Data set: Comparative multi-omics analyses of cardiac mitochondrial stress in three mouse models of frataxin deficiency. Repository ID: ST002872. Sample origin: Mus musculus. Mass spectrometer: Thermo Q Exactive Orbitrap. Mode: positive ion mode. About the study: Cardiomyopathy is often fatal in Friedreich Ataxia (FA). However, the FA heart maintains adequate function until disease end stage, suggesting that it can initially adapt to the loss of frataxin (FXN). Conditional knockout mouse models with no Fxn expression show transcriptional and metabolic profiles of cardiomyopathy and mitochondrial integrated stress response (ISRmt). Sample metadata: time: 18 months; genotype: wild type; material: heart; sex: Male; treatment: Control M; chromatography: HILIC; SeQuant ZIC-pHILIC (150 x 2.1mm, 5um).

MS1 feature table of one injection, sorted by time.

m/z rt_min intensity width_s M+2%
356.264 2.10 5.4e4 11 -
173.081 2.10 4.2e4 6 -
113.060 2.10 4.2e4 10 -
219.187 2.10 3.3e4 8 -
399.246 2.12 4.0e5 18 -
428.374 2.12 3.7e5 19 -
443.273 2.12 2.4e5 18 -
249.170 2.12 1.3e5 10 -
446.296 2.12 1.3e5 14 -
490.322 2.12 1.2e5 14 -
372.223 2.12 1.2e5 10 -
401.262 2.12 1.1e5 15 -
266.196 2.12 8.9e4 10 -
207.159 2.12 6.8e4 9 -
239.089 2.12 6.8e4 6 -
235.154 2.12 6.6e4 18 -
357.236 2.12 5.4e4 14 -
274.084 2.12 4.8e4 6 -
202.144 2.12 4.2e4 8 -
387.214 2.12 4.0e4 8 -
240.181 2.12 4.0e4 8 -
741.390 2.12 3.8e4 9 -
217.107 2.14 1.4e5 13 -
328.197 2.14 1.4e5 9 -
234.134 2.14 8.4e4 10 -
175.133 2.14 8.1e4 14 -
117.091 2.14 7.7e4 20 -
400.291 2.14 6.9e4 13 -
289.141 2.14 4.7e4 9 -
468.317 2.14 4.2e4 8 -
613.341 2.14 4.1e4 13 -
308.280 2.14 3.3e4 15 -
312.238 2.14 3.3e4 14 -
652.412 2.16 3.9e5 16 9
228.196 2.16 6.0e4 23 -
115.075 2.16 3.3e4 14 -
496.305 2.18 2.7e5 19 -
429.377 2.18 1.1e5 20 -
400.250 2.18 6.4e4 15 -
386.275 2.18 5.6e4 11 -
267.144 2.18 4.8e4 5 -
424.342 2.20 3.4e5 19 -
426.358 2.20 2.8e5 20 -
377.233 2.20 2.4e5 18 -
474.292 2.20 1.6e5 19 -
191.128 2.20 1.5e5 9 -
563.347 2.20 1.2e5 20 -
568.340 2.20 1.1e5 18 -
284.170 2.20 1.0e5 10 -
208.154 2.20 9.7e4 9 -
676.412 2.20 9.5e4 13 -
402.270 2.20 9.3e4 14 -
653.336 2.20 8.4e4 13 -
342.249 2.20 7.5e4 11 -
312.202 2.20 7.0e4 6 -
335.217 2.20 5.5e4 11 -
510.356 2.20 5.2e4 17 -
72.041 2.20 4.1e4 10 -
636.416 2.20 3.9e4 9 -
764.464 2.20 3.6e4 11 -
288.181 2.20 3.4e4 10 -
114.070 2.20 3.3e4 6 -
523.359 2.20 3.2e4 15 -
609.310 2.23 1.5e5 11 -
588.359 2.23 1.5e5 13 -
632.386 2.23 1.3e5 11 -
525.288 2.23 1.1e5 10 -
548.364 2.23 1.1e5 11 -
497.236 2.23 9.4e4 14 -
223.118 2.23 8.9e4 8 -
541.262 2.23 8.4e4 10 -
325.222 2.23 7.3e4 10 -
232.191 2.23 6.8e4 10 -
720.438 2.23 6.7e4 15 -
697.362 2.23 6.6e4 16 -
569.315 2.23 6.6e4 10 -
592.390 2.23 6.1e4 11 -
585.288 2.23 5.2e4 6 -
625.284 2.23 4.4e4 9 -
304.248 2.23 3.6e4 6 -
202.108 2.23 3.5e4 11 -
400.342 2.25 3.8e5 20 -
481.262 2.25 2.0e5 9 -
546.353 2.25 1.7e5 20 -
565.283 2.25 1.4e5 14 -
521.257 2.25 1.2e5 13 -
237.170 2.25 8.1e4 11 -
240.144 2.25 7.5e4 8 -
268.175 2.25 7.4e4 9 -
84.057 2.25 6.4e4 64 -
232.118 2.25 5.5e4 10 -
410.275 2.25 5.4e4 8 -
229.191 2.25 4.6e4 5 -
119.060 2.25 3.4e4 8 -
460.312 2.27 2.4e5 11 -
437.236 2.27 2.1e5 11 -
504.338 2.27 1.5e5 11 -
496.806 2.27 1.3e5 19 -
522.357 2.27 1.0e5 18 -
474.793 2.27 7.0e4 19 -
